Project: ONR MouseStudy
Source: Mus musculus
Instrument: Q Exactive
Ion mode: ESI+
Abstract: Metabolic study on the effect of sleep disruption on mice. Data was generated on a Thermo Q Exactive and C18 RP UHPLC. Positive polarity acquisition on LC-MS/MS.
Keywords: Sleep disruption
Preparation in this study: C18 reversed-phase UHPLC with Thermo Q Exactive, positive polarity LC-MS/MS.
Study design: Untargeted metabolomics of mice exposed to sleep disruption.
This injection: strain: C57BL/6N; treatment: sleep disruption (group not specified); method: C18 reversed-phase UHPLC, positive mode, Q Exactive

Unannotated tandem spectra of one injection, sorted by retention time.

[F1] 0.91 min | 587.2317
mz,intensity
301.1252,100
302.1285,14
309.0938,19
310.0969,3

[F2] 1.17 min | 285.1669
mz,intensity
69.0338,1
121.0650,1
233.0814,12
267.1561,4
285.1665,100

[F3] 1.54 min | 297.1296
mz,intensity
85.0282,4
87.0439,2
97.0285,5
105.0331,2
136.0610,3
153.0180,4
180.9689,2
207.0132,4
214.8847,2
232.9267,4
264.0403,3
267.1198,3
279.1193,3
297.1297,100
